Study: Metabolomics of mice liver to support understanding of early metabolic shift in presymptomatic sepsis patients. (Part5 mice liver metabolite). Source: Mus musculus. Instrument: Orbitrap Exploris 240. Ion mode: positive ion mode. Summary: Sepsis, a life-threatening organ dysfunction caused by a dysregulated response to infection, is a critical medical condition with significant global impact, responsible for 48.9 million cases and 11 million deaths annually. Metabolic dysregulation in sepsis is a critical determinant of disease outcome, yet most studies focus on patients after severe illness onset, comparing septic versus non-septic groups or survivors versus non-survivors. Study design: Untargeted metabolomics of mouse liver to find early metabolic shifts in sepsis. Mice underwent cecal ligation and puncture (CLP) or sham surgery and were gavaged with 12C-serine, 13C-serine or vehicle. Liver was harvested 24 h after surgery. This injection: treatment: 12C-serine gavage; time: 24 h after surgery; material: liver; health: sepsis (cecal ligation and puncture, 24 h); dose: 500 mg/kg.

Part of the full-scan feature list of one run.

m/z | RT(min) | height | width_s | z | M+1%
415.212 | 8.42 | 1.4e5 | 5 | - | -
372.893 | 8.42 | 9.9e4 | 23 | - | -
99.080 | 8.42 | 9.6e4 | 7 | - | -
256.191 | 8.43 | 4.0e5 | 3 | - | -
330.227 | 8.43 | 3.5e5 | 3 | - | -
86.060 | 8.43 | 2.5e5 | 4 | - | -
296.222 | 8.43 | 2.5e5 | 3 | - | -
165.091 | 8.43 | 2.4e5 | 6 | - | -
216.196 | 8.43 | 1.7e5 | 3 | - | -
104.071 | 8.43 | 1.0e5 | 7 | - | -
347.126 | 8.43 | 8.6e4 | 7 | - | -
183.102 | 8.44 | 4.8e5 | 4 | - | -
205.159 | 8.44 | 4.3e5 | 3 | - | -
135.080 | 8.44 | 2.3e5 | 5 | - | -
315.157 | 8.44 | 2.0e5 | 3 | - | -
227.128 | 8.44 | 1.3e5 | 37 | - | -
211.206 | 8.44 | 1.0e5 | 6 | - | -
97.065 | 8.44 | 9.4e4 | 21 | - | -
310.201 | 8.45 | 8.2e5 | 3 | - | -
368.301 | 8.45 | 4.0e5 | 4 | - | -
198.185 | 8.45 | 2.6e5 | 5 | - | -
685.436 | 8.45 | 1.9e5 | 51 | 1 | 44
265.180 | 8.45 | 1.8e5 | 5 | - | -
130.086 | 8.45 | 1.1e5 | 24 | - | -
301.249 | 8.46 | 6.3e5 | 3 | - | -
289.194 | 8.46 | 2.2e5 | 3 | - | -
704.010 | 8.46 | 1.6e5 | 16 | - | -
146.081 | 8.46 | 1.1e5 | 36 | - | -
114.066 | 8.46 | 8.1e4 | 12 | - | -
285.298 | 8.46 | 7.9e4 | 8 | - | -
331.188 | 8.47 | 8.6e5 | 3 | - | -
165.055 | 8.47 | 3.8e5 | 3 | - | -
253.143 | 8.47 | 2.9e5 | 5 | - | -
197.081 | 8.47 | 2.5e5 | 3 | - | -
347.162 | 8.47 | 1.5e5 | 3 | - | -
193.159 | 8.47 | 1.1e5 | 7 | - | -
307.248 | 8.48 | 1.8e5 | 4 | - | -
251.186 | 8.48 | 1.3e5 | 57 | - | -
181.159 | 8.48 | 1.2e5 | 5 | - | -
282.279 | 8.48 | 8.7e4 | 7 | - | -
365.278 | 8.50 | 7.1e5 | 4 | - | -
240.232 | 8.50 | 3.5e5 | 3 | - | -
293.175 | 8.50 | 1.3e5 | 9 | - | -
316.321 | 8.50 | 8.3e4 | 4 | - | -
186.185 | 8.51 | 2.9e5 | 4 | - | -
129.052 | 8.51 | 9.2e4 | 16 | - | -
280.248 | 8.52 | 8.4e5 | 3 | - | -
238.144 | 8.52 | 6.6e5 | 3 | - | -
263.222 | 8.52 | 4.6e5 | 4 | - | -
294.206 | 8.52 | 4.5e5 | 3 | - | -
320.243 | 8.52 | 3.9e5 | 6 | - | -
315.135 | 8.52 | 3.7e5 | 3 | - | -
103.075 | 8.52 | 1.1e5 | 9 | - | -
163.075 | 8.52 | 9.0e4 | 6 | - | -
113.096 | 8.52 | 8.3e4 | 5 | - | -
230.211 | 8.53 | 4.0e5 | 4 | - | -
313.237 | 8.53 | 1.3e5 | 5 | - | -
327.253 | 8.53 | 1.2e5 | 3 | - | -
176.972 | 8.53 | 1.1e5 | 27 | - | -
215.164 | 8.53 | 8.3e4 | 7 | - | -
309.242 | 8.53 | 8.2e4 | 3 | - | -
367.246 | 8.54 | 1.5e5 | 5 | - | -
263.889 | 8.54 | 1.0e5 | 23 | - | -
253.214 | 8.55 | 2.5e5 | 9 | - | -
594.396 | 8.55 | 2.1e5 | 3 | - | -
382.296 | 8.55 | 1.6e5 | 3 | - | -
760.576 | 8.55 | 9.1e4 | 5 | - | -
109.065 | 8.55 | 7.7e4 | 4 | - | -
388.254 | 8.56 | 1.3e5 | 42 | - | -
281.173 | 8.56 | 9.5e4 | 3 | - | -
185.154 | 8.56 | 7.9e4 | 7 | - | -
565.567 | 8.56 | 7.7e4 | 3 | - | -
503.822 | 8.57 | 1.5e5 | 10 | - | -
559.343 | 8.57 | 1.2e5 | 3 | - | -
581.356 | 8.57 | 1.1e5 | 3 | - | -
189.978 | 8.57 | 1.1e5 | 16 | - | -
71.086 | 8.57 | 1.0e5 | 23 | - | -
225.148 | 8.57 | 9.8e4 | 22 | - | -
252.997 | 8.57 | 9.7e4 | 23 | - | -
339.217 | 8.57 | 8.9e4 | 3 | - | -
341.305 | 8.57 | 8.7e4 | 3 | - | -
537.330 | 8.58 | 1.3e5 | 3 | - | -
168.919 | 8.58 | 1.0e5 | 24 | - | -
125.032 | 8.58 | 8.2e4 | 6 | - | -
288.253 | 8.58 | 7.7e4 | 5 | - | -
87.084 | 8.59 | 2.0e5 | 13 | - | -
290.926 | 8.59 | 8.3e4 | 5 | - | -
543.340 | 8.59 | 8.3e4 | 15 | - | -
281.912 | 8.59 | 7.5e4 | 11 | - | -
256.300 | 8.61 | 7.8e5 | 5 | 1 | 21
91.054 | 8.61 | 9.5e4 | 18 | - | -
298.207 | 8.62 | 1.1e5 | 20 | - | -
179.107 | 8.62 | 8.5e4 | 12 | - | -
213.185 | 8.63 | 1.5e5 | 38 | - | -
279.195 | 8.63 | 1.3e5 | 4 | - | -
299.258 | 8.63 | 9.0e4 | 6 | - | -
175.090 | 8.63 | 8.0e4 | 14 | - | -
247.167 | 8.64 | 2.0e5 | 5 | - | -
225.185 | 8.64 | 1.4e5 | 36 | - | -
207.174 | 8.64 | 1.2e5 | 21 | - | -
273.185 | 8.64 | 7.8e4 | 9 | - | -
337.246 | 8.65 | 1.7e5 | 6 | - | -
255.123 | 8.65 | 1.1e5 | 3 | - | -
548.504 | 8.65 | 9.6e4 | 22 | - | -
364.834 | 8.65 | 8.0e4 | 4 | - | -
189.112 | 8.66 | 7.1e5 | 3 | - | -
267.157 | 8.66 | 6.9e5 | 3 | - | -
129.055 | 8.66 | 6.1e5 | 3 | - | -
101.060 | 8.66 | 3.5e5 | 4 | - | -
415.211 | 8.66 | 8.9e4 | 9 | - | -
233.190 | 8.66 | 8.7e4 | 6 | - | -
316.321 | 8.67 | 2.0e5 | 3 | - | -
158.154 | 8.67 | 9.2e4 | 23 | - | -
437.194 | 8.67 | 9.1e4 | 3 | - | -
281.138 | 8.67 | 8.3e4 | 4 | - | -
139.112 | 8.67 | 7.8e4 | 15 | - | -
99.080 | 8.67 | 7.4e4 | 9 | - | -
337.235 | 8.68 | 4.6e5 | 3 | - | -
297.242 | 8.68 | 4.6e5 | 4 | - | -
90.091 | 8.68 | 1.4e5 | 43 | - | -
332.279 | 8.69 | 5.0e5 | 3 | - | -
279.232 | 8.69 | 4.8e5 | 3 | - | -
382.296 | 8.69 | 4.6e5 | 3 | - | -
315.253 | 8.69 | 3.7e5 | 3 | - | -
404.277 | 8.69 | 1.3e5 | 3 | - | -
298.877 | 8.69 | 1.2e5 | 22 | - | -
117.091 | 8.69 | 9.8e4 | 5 | - | -
366.865 | 8.69 | 9.5e4 | 21 | - | -
187.133 | 8.69 | 8.1e4 | 5 | - | -
244.191 | 8.69 | 7.5e4 | 7 | - | -
315.264 | 8.70 | 8.3e5 | 6 | 1 | 19
181.159 | 8.70 | 1.7e5 | 4 | - | -
163.148 | 8.70 | 1.2e5 | 3 | - | -
499.314 | 8.70 | 1.0e5 | 3 | - | -
287.269 | 8.70 | 8.2e4 | 5 | - | -
89.071 | 8.70 | 7.8e4 | 13 | - | -
225.132 | 8.71 | 9.5e4 | 23 | - | -
221.190 | 8.73 | 1.2e5 | 5 | - | -
186.185 | 8.74 | 2.3e5 | 3 | - | -
288.253 | 8.74 | 1.6e5 | 4 | - | -
294.920 | 8.74 | 1.3e5 | 22 | - | -
427.267 | 8.74 | 8.5e4 | 15 | - | -
70.065 | 8.74 | 8.1e4 | 5 | - | -
219.174 | 8.75 | 3.4e5 | 6 | - | -
163.075 | 8.75 | 2.8e5 | 5 | - | -
565.567 | 8.75 | 8.7e4 | 3 | - | -
193.143 | 8.75 | 7.9e4 | 7 | - | -
212.201 | 8.76 | 5.2e5 | 4 | - | -
98.984 | 8.76 | 3.2e5 | 4 | - | -
279.204 | 8.76 | 3.2e5 | 3 | - | -
211.109 | 8.76 | 2.9e5 | 4 | - | -
332.292 | 8.76 | 2.0e5 | 4 | - | -
175.112 | 8.76 | 1.1e5 | 3 | - | -
119.085 | 8.76 | 9.3e4 | 4 | - | -
177.127 | 8.77 | 3.3e5 | 5 | - | -
193.122 | 8.77 | 1.6e5 | 4 | - | -
159.117 | 8.77 | 1.4e5 | 5 | - | -
397.343 | 8.77 | 1.2e5 | 3 | - | -
145.967 | 8.78 | 1.7e5 | 77 | - | -
313.957 | 8.78 | 1.3e5 | 37 | - | -
134.959 | 8.78 | 1.2e5 | 18 | - | -
451.276 | 8.79 | 9.7e5 | 5 | 1 | 38
203.086 | 8.79 | 5.5e5 | 5 | - | -
635.151 | 8.79 | 2.5e5 | 3 | - | -
313.274 | 8.79 | 2.2e5 | 10 | - | -
678.338 | 8.79 | 2.0e5 | 10 | - | -
269.211 | 8.79 | 1.9e5 | 7 | - | -
333.300 | 8.79 | 1.6e5 | 64 | - | -
98.096 | 8.79 | 1.2e5 | 28 | - | -
879.550 | 8.80 | 8.1e5 | 3 | 1 | 59
93.628 | 8.80 | 5.7e5 | 3 | - | -
412.335 | 8.80 | 5.4e5 | 3 | - | -
868.656 | 8.80 | 4.8e5 | 3 | 1 | 64
94.180 | 8.80 | 4.5e5 | 3 | - | -
503.290 | 8.80 | 4.1e5 | 4 | - | -
513.244 | 8.80 | 3.4e5 | 4 | - | -
613.170 | 8.80 | 3.2e5 | 3 | - | -
107.588 | 8.80 | 3.1e5 | 3 | - | -
497.272 | 8.80 | 3.1e5 | 3 | - | -
499.264 | 8.80 | 2.4e5 | 3 | - | -
535.226 | 8.80 | 2.0e5 | 3 | - | -
127.956 | 8.80 | 1.8e5 | 18 | - | -
136.022 | 8.80 | 1.6e5 | 43 | - | -
411.329 | 8.80 | 1.6e5 | 3 | - | -
322.952 | 8.80 | 1.6e5 | 10 | - | -
681.997 | 8.80 | 1.5e5 | 20 | - | -
173.117 | 8.80 | 1.5e5 | 63 | - | -
115.075 | 8.80 | 1.2e5 | 48 | - | -
295.226 | 8.80 | 1.2e5 | 14 | - | -
863.587 | 8.81 | 1.0e6 | 3 | 1 | 44
213.149 | 8.81 | 9.4e5 | 4 | - | -
316.321 | 8.81 | 7.5e5 | 3 | - | -
758.569 | 8.81 | 7.2e5 | 11 | 1 | 45
657.427 | 8.81 | 5.4e5 | 2 | - | -
474.354 | 8.81 | 4.5e5 | 5 | - | -
413.320 | 8.81 | 4.4e5 | 4 | - | -
581.232 | 8.81 | 4.4e5 | 5 | - | -
457.358 | 8.81 | 4.0e5 | 3 | - | -
824.628 | 8.81 | 3.9e5 | 3 | - | -
431.319 | 8.81 | 2.5e5 | 3 | - | -
394.303 | 8.81 | 2.2e5 | 3 | - | -
603.214 | 8.81 | 2.1e5 | 5 | - | -
299.258 | 8.81 | 1.7e5 | 11 | - | -
476.307 | 8.81 | 1.6e5 | 17 | - | -
882.671 | 8.81 | 1.6e5 | 3 | - | -
128.071 | 8.81 | 1.6e5 | 40 | - | -
186.149 | 8.81 | 1.4e5 | 58 | - | -
193.159 | 8.81 | 1.0e5 | 12 | - | -
267.172 | 8.82 | 5.3e5 | 4 | - | -
271.238 | 8.82 | 3.2e5 | 4 | - | -
119.959 | 8.82 | 1.8e5 | 12 | - | -
146.974 | 8.82 | 1.2e5 | 41 | - | -
366.285 | 8.83 | 9.2e5 | 3 | 1 | 16
349.258 | 8.83 | 7.0e5 | 3 | - | -
392.285 | 8.83 | 1.6e5 | 7 | - | -
123.092 | 8.83 | 1.4e5 | 14 | - | -
682.491 | 8.83 | 1.2e5 | 11 | - | -
387.214 | 8.85 | 6.6e5 | 3 | - | -
248.258 | 8.85 | 4.1e5 | 3 | - | -
239.070 | 8.85 | 3.5e5 | 3 | - | -
310.201 | 8.85 | 2.9e5 | 4 | - | -
397.237 | 8.85 | 2.8e5 | 3 | - | -
378.813 | 8.85 | 9.6e4 | 13 | - | -
351.099 | 8.86 | 3.5e5 | 3 | - | -
344.186 | 8.86 | 1.9e5 | 3 | - | -
277.237 | 8.86 | 1.8e5 | 3 | - | -
107.086 | 8.86 | 1.3e5 | 12 | - | -
366.865 | 8.86 | 8.7e4 | 6 | - | -
265.216 | 8.87 | 5.4e5 | 4 | - | -
195.102 | 8.87 | 5.4e5 | 3 | - | -
432.280 | 8.87 | 1.2e5 | 38 | - | -
248.900 | 8.87 | 1.2e5 | 4 | - | -
223.097 | 8.88 | 3.6e5 | 3 | - | -
177.091 | 8.88 | 2.0e5 | 3 | - | -
153.091 | 8.88 | 1.0e5 | 6 | - | -
269.248 | 8.89 | 5.2e5 | 5 | - | -
332.292 | 8.89 | 3.0e5 | 9 | - | -
89.071 | 8.89 | 1.1e5 | 6 | - | -
221.117 | 8.89 | 9.7e4 | 9 | - | -
277.179 | 8.89 | 8.6e4 | 7 | - | -
309.119 | 8.90 | 2.5e5 | 3 | - | -
87.084 | 8.90 | 1.8e5 | 4 | - | -
445.276 | 8.90 | 1.8e5 | 4 | - | -
100.112 | 8.90 | 1.1e5 | 12 | - | -
326.146 | 8.90 | 1.1e5 | 3 | - | -
144.066 | 8.90 | 8.5e4 | 8 | - | -
383.204 | 8.91 | 8.0e5 | 4 | - | -
378.248 | 8.91 | 2.7e5 | 3 | - | -
251.128 | 8.91 | 1.8e5 | 3 | - | -
115.038 | 8.91 | 1.5e5 | 6 | - | -
374.327 | 8.91 | 1.4e5 | 3 | - | -
129.055 | 8.92 | 5.9e5 | 3 | - | -
203.128 | 8.92 | 4.1e5 | 7 | - | -
281.173 | 8.92 | 3.6e5 | 3 | - | -
143.070 | 8.92 | 2.8e5 | 5 | - | -
278.888 | 8.92 | 1.4e5 | 23 | - | -
223.064 | 8.93 | 1.0e6 | 4 | - | -
167.055 | 8.93 | 6.9e5 | 4 | - | -
371.101 | 8.93 | 5.8e5 | 4 | 1 | 32
298.082 | 8.93 | 4.5e5 | 4 | - | -
299.062 | 8.93 | 3.3e5 | 4 | - | -
299.079 | 8.93 | 3.1e5 | 3 | - | -
149.045 | 8.93 | 2.6e5 | 4 | - | -
411.094 | 8.93 | 2.6e5 | 3 | - | -
181.071 | 8.93 | 2.0e5 | 3 | - | -
163.061 | 8.93 | 1.7e5 | 3 | - | -
217.068 | 8.93 | 1.3e5 | 9 | - | -
335.165 | 8.94 | 1.5e5 | 4 | - | -
226.141 | 8.94 | 1.4e5 | 11 | - | -
548.504 | 8.94 | 9.3e4 | 8 | - | -
659.482 | 8.96 | 2.2e5 | 21 | - | -
330.210 | 8.96 | 1.9e5 | 7 | - | -
194.116 | 8.96 | 1.8e5 | 13 | - | -
173.078 | 8.96 | 1.6e5 | 12 | - | -
250.178 | 8.96 | 1.4e5 | 11 | - | -
116.071 | 8.96 | 1.2e5 | 11 | - | -
427.267 | 8.96 | 8.2e4 | 7 | - | -
181.050 | 8.97 | 5.3e5 | 3 | - | -
317.115 | 8.97 | 4.9e5 | 3 | - | -
360.324 | 8.97 | 4.4e5 | 13 | - | -
359.291 | 8.97 | 3.3e5 | 4 | - | -
683.294 | 8.97 | 1.8e5 | 13 | - | -
90.091 | 8.97 | 1.3e5 | 22 | - | -
98.096 | 8.97 | 1.1e5 | 9 | - | -
189.978 | 8.97 | 9.5e4 | 9 | - | -
84.044 | 8.97 | 8.9e4 | 7 | - | -
199.126 | 8.97 | 7.9e4 | 10 | - | -
233.211 | 8.98 | 4.7e5 | 4 | - | -
207.174 | 8.98 | 2.1e5 | 16 | - | -
227.164 | 8.98 | 1.2e5 | 13 | - | -
382.301 | 8.98 | 1.1e5 | 7 | - | -
223.169 | 8.98 | 1.1e5 | 9 | - | -
372.892 | 8.98 | 9.9e4 | 9 | - | -
357.147 | 8.98 | 9.9e4 | 5 | - | -
364.834 | 8.98 | 9.1e4 | 10 | - | -
332.331 | 8.99 | 2.9e5 | 3 | - | -
553.407 | 8.99 | 1.8e5 | 34 | - | -
332.161 | 8.99 | 1.5e5 | 11 | - | -
215.093 | 8.99 | 1.3e5 | 11 | - | -
225.132 | 8.99 | 1.2e5 | 9 | - | -
200.173 | 8.99 | 9.4e4 | 3 | - | -
129.055 | 9.00 | 3.9e5 | 6 | - | -
217.143 | 9.00 | 2.6e5 | 10 | - | -
111.044 | 9.00 | 1.9e5 | 4 | - | -
281.247 | 9.00 | 1.6e5 | 72 | - | -
399.235 | 9.01 | 6.8e5 | 4 | 1 | 22
277.237 | 9.01 | 2.9e5 | 4 | - | -
394.280 | 9.01 | 1.1e5 | 3 | - | -
241.216 | 9.01 | 1.1e5 | 12 | - | -
654.259 | 9.01 | 1.0e5 | 10 | - | -
195.138 | 9.01 | 9.9e4 | 12 | - | -
296.258 | 9.01 | 7.9e4 | 3 | - | -
359.243 | 9.02 | 3.1e5 | 5 | - | -
253.216 | 9.02 | 1.9e5 | 11 | - | -
115.039 | 9.02 | 1.3e5 | 6 | - | -
285.242 | 9.03 | 8.2e5 | 4 | 1 | 18
293.209 | 9.03 | 2.3e5 | 3 | - | -
226.217 | 9.03 | 1.0e5 | 3 | - | -
251.070 | 9.04 | 2.0e5 | 14 | - | -
83.060 | 9.04 | 1.3e5 | 23 | - | -
181.122 | 9.04 | 1.2e5 | 16 | - | -
102.128 | 9.04 | 1.2e5 | 20 | - | -
253.143 | 9.04 | 1.2e5 | 3 | - | -
275.222 | 9.05 | 7.3e5 | 4 | - | -
275.258 | 9.05 | 7.2e5 | 4 | - | -
292.285 | 9.05 | 6.6e5 | 3 | - | -
355.215 | 9.05 | 4.3e5 | 3 | - | -
183.174 | 9.05 | 2.4e5 | 4 | - | -
163.112 | 9.05 | 2.0e5 | 7 | - | -
222.112 | 9.05 | 1.6e5 | 24 | - | -
130.086 | 9.05 | 1.0e5 | 13 | - | -
415.248 | 9.06 | 2.5e5 | 5 | - | -
316.321 | 9.06 | 2.1e5 | 3 | - | -
283.175 | 9.06 | 1.5e5 | 24 | - | -
392.281 | 9.08 | 5.9e5 | 5 | - | -
719.491 | 9.08 | 5.9e5 | 3 | 1 | 48
357.244 | 9.08 | 4.9e5 | 4 | - | -
747.562 | 9.08 | 4.2e5 | 8 | - | -
375.254 | 9.08 | 2.7e5 | 5 | - | -
406.297 | 9.08 | 2.6e5 | 4 | - | -
787.033 | 9.08 | 2.6e5 | 6 | - | -
131.070 | 9.08 | 1.9e5 | 3 | - | -
784.092 | 9.08 | 1.7e5 | 4 | - | -
174.128 | 9.08 | 1.6e5 | 76 | - | -
397.237 | 9.09 | 5.4e5 | 6 | - | -
727.477 | 9.09 | 2.4e5 | 3 | - | -
130.963 | 9.09 | 2.2e5 | 29 | - | -
659.983 | 9.09 | 1.8e5 | 19 | - | -
411.253 | 9.09 | 1.6e5 | 4 | - | -
288.922 | 9.09 | 1.1e5 | 16 | - | -
887.663 | 9.10 | 2.0e5 | 4 | - | -
71.086 | 9.10 | 1.9e5 | 18 | - | -
203.081 | 9.10 | 1.6e5 | 7 | - | -
444.807 | 9.10 | 1.0e5 | 6 | - | -
321.167 | 9.11 | 6.7e5 | 4 | - | -
297.082 | 9.11 | 4.2e5 | 3 | - | -
834.157 | 9.12 | 5.2e5 | 18 | - | -
592.129 | 9.12 | 2.6e5 | 3 | - | -
742.931 | 9.12 | 1.9e5 | 3 | - | -
683.294 | 9.12 | 1.5e5 | 7 | - | -
331.002 | 9.12 | 1.5e5 | 7 | - | -
748.348 | 9.12 | 1.2e5 | 6 | - | -
421.323 | 9.13 | 3.7e5 | 3 | - | -
363.320 | 9.13 | 3.6e5 | 3 | - | -
173.078 | 9.13 | 1.3e5 | 7 | - | -
332.161 | 9.14 | 1.5e5 | 11 | - | -
709.435 | 9.15 | 5.0e5 | 9 | - | -
709.584 | 9.15 | 2.4e5 | 13 | - | -
790.923 | 9.15 | 2.3e5 | 5 | - | -
783.981 | 9.15 | 2.2e5 | 6 | - | -
115.039 | 9.15 | 1.2e5 | 4 | - | -
423.241 | 9.16 | 6.2e5 | 3 | - | -
616.463 | 9.16 | 1.8e5 | 5 | - | -
835.746 | 9.16 | 1.4e5 | 6 | - | -
102.091 | 9.16 | 1.4e5 | 8 | - | -
654.258 | 9.16 | 1.1e5 | 5 | - | -
319.284 | 9.17 | 9.0e5 | 3 | - | -
247.227 | 9.17 | 8.3e5 | 7 | - | -
459.179 | 9.17 | 7.5e5 | 3 | 1 | 20
709.534 | 9.17 | 5.4e5 | 7 | - | -
712.131 | 9.17 | 3.1e5 | 5 | - | -
467.205 | 9.17 | 3.0e5 | 4 | - | -
742.875 | 9.17 | 3.0e5 | 4 | - | -
445.224 | 9.17 | 2.4e5 | 3 | - | -
789.035 | 9.17 | 2.4e5 | 10 | - | -
749.506 | 9.17 | 2.0e5 | 12 | - | -
748.716 | 9.17 | 1.5e5 | 3 | - | -
251.070 | 9.17 | 1.3e5 | 6 | - | -
123.092 | 9.17 | 1.2e5 | 5 | - | -
239.163 | 9.17 | 1.0e5 | 3 | - | -
788.149 | 9.19 | 8.1e5 | 9 | - | -
709.386 | 9.19 | 7.4e5 | 11 | - | -
834.274 | 9.19 | 6.3e5 | 12 | - | -
710.333 | 9.19 | 4.8e5 | 11 | - | -
255.232 | 9.19 | 3.5e5 | 10 | - | -
742.823 | 9.19 | 3.1e5 | 5 | - | -
749.294 | 9.19 | 2.7e5 | 14 | - | -
528.411 | 9.19 | 2.2e5 | 5 | - | -
710.485 | 9.19 | 2.2e5 | 8 | - | -
789.425 | 9.19 | 2.0e5 | 7 | - | -
